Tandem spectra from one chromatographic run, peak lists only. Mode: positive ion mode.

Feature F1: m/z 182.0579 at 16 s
* 182.058 1.00
* 159.969 0.18
* 141.958 0.11
* 135.067 0.06
* 177.979 0.05
* 118.939 0.04
* 165.053 0.04
* 159.938 0.03
* 140.966 0.03
* 107.016 0.03

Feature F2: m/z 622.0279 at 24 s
* 622.027 1.00
* 540.008 0.15
* 475.991 0.11
* 289.942 0.07
* 331.950 0.05
* 287.951 0.04
* 455.992 0.04
* 327.964 0.03
* 477.992 0.03
* 558.030 0.03

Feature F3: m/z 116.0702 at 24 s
* 116.070 1.00
* 74.936 0.09

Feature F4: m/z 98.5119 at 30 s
* 96.010 1.00
* 87.005 0.74
* 77.997 0.46
* 86.001 0.34

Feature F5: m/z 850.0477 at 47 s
* 807.998 1.00
* 850.045 0.62
* 808.996 0.23
* 675.991 0.20
* 808.067 0.20
* 396.973 0.18
* 594.844 0.17
* 359.950 0.16
* 210.922 0.14
* 243.944 0.14

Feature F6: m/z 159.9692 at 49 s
* 159.971 1.00
* 131.972 0.54
* 141.961 0.46
* 128.950 0.35
* 115.978 0.22
* 97.966 0.21
* 130.945 0.18
* 84.955 0.17
* 146.964 0.16
* 74.959 0.15

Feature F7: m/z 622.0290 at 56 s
* 622.027 1.00
* 540.004 0.11
* 243.940 0.09
* 393.969 0.06
* 475.993 0.06
* 455.993 0.05
* 247.931 0.05
* 282.344 0.04
* 207.989 0.03
* 265.956 0.03

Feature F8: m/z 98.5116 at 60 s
* 87.004 1.00
* 96.010 0.65
* 95.993 0.25
* 86.009 0.24
* 77.021 0.23
* 77.998 0.17

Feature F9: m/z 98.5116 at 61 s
* 87.003 1.00
* 96.008 0.28

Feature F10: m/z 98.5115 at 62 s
* 87.004 1.00
* 77.997 0.35
* 96.010 0.15
* 90.014 0.12
* 82.996 0.12
* 95.979 0.12

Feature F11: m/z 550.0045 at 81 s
* 526.996 1.00
* 145.028 0.26
* 133.968 0.24
* 96.939 0.17
* 147.045 0.15
* 475.991 0.15
* 498.479 0.15
* 114.128 0.14
* 197.109 0.14
* 244.930 0.14

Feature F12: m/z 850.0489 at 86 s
* 808.001 1.00
* 850.056 0.40
* 675.976 0.21
* 563.973 0.17
* 808.997 0.16
* 234.969 0.11
* 249.906 0.11
* 693.981 0.11
* 134.031 0.11
* 147.002 0.09

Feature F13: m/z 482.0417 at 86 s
* 177.054 1.00
* 145.029 0.24
* 351.012 0.19
* 441.004 0.13
* 290.995 0.12
* 146.027 0.11
* 274.992 0.10
* 128.071 0.10
* 232.993 0.10
* 397.027 0.10

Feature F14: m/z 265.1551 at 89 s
* 177.055 1.00
* 265.157 0.54
* 145.029 0.24
* 178.057 0.17
* 147.951 0.07
* 145.008 0.07
* 236.059 0.07
* 113.965 0.06
* 248.993 0.05
* 121.064 0.05

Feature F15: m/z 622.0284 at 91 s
* 622.030 1.00
* 245.937 0.13
* 177.057 0.10
* 540.005 0.08
* 288.929 0.07
* 475.991 0.05
* 267.948 0.04
* 227.925 0.04
* 147.043 0.03
* 289.936 0.03

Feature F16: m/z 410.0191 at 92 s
* 199.038 1.00
* 233.027 0.81
* 254.996 0.70
* 325.001 0.69
* 145.027 0.68
* 105.033 0.60
* 150.980 0.48
* 368.999 0.48
* 174.973 0.47
* 340.993 0.47

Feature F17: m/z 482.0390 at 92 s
* 177.052 1.00
* 145.027 0.38
* 458.994 0.21
* 459.018 0.20
* 309.007 0.17
* 460.018 0.16
* 243.985 0.16
* 441.006 0.14
* 423.004 0.14
* 260.851 0.14

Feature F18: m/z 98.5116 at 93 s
* 87.004 1.00
* 96.009 0.78
* 77.999 0.23
* 90.949 0.13
* 86.005 0.11
* 96.939 0.11

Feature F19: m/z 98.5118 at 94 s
* 87.004 1.00
* 96.009 0.78
* 86.005 0.18

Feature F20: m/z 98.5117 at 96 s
* 87.003 1.00
* 96.008 0.46
* 95.011 0.17
* 97.007 0.07
* 77.999 0.06
* 90.942 0.05

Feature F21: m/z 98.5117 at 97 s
* 96.009 1.00
* 87.003 0.84
* 77.997 0.29
* 86.006 0.20
* 90.948 0.06

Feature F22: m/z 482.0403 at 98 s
* 177.054 1.00
* 291.006 0.23
* 145.026 0.21
* 441.038 0.17
* 161.983 0.16
* 174.995 0.16
* 382.988 0.15
* 480.196 0.15
* 133.060 0.14
* 380.031 0.14

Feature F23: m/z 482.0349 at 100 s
* 177.055 1.00
* 404.988 0.30
* 145.029 0.26
* 441.003 0.24
* 379.015 0.16
* 300.693 0.12
* 366.004 0.11
* 265.986 0.11
* 442.016 0.11
* 223.977 0.10

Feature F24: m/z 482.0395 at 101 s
* 177.056 1.00
* 145.029 0.52
* 291.001 0.25
* 422.988 0.20
* 178.057 0.19
* 323.023 0.19
* 404.990 0.17
* 441.012 0.16
* 220.951 0.15
* 442.011 0.15

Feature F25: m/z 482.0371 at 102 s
* 177.054 1.00
* 397.021 0.35
* 145.028 0.33
* 290.992 0.24
* 360.996 0.22
* 404.989 0.20
* 247.002 0.20
* 219.947 0.18
* 441.004 0.17
* 288.983 0.15

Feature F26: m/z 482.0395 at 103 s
* 177.053 1.00
* 397.019 0.22
* 459.032 0.21
* 441.014 0.20
* 404.998 0.19
* 422.995 0.19
* 145.025 0.17
* 287.008 0.11
* 236.980 0.10
* 439.017 0.10

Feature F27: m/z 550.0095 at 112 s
* 526.994 1.00
* 177.046 0.25
* 115.964 0.16
* 133.971 0.16
* 507.498 0.11
* 530.159 0.11
* 318.919 0.11
* 470.993 0.10
* 438.466 0.10
* 330.955 0.10

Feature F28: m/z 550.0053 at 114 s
* 526.993 1.00
* 207.063 0.42
* 133.970 0.30
* 115.961 0.28
* 177.052 0.23
* 317.139 0.16
* 529.000 0.16
* 151.919 0.15
* 413.915 0.15
* 478.908 0.15

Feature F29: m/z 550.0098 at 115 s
* 526.992 1.00
* 115.959 0.35
* 207.068 0.25
* 527.491 0.22
* 147.045 0.18
* 147.119 0.18
* 151.048 0.17
* 102.066 0.16
* 400.894 0.15
* 148.049 0.15

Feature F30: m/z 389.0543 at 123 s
* 177.054 1.00
* 303.069 0.23
* 174.968 0.22
* 248.972 0.15
* 121.054 0.14
* 170.954 0.14
* 343.125 0.13
* 367.087 0.13
* 373.927 0.13
* 246.990 0.13

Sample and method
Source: Citrus sinensis
MS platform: maXis 4G
Study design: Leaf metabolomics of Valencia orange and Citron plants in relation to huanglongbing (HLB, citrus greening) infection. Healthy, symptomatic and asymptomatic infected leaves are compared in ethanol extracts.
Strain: Valencia orange
Extract: ethanol
Material: leaf
Title: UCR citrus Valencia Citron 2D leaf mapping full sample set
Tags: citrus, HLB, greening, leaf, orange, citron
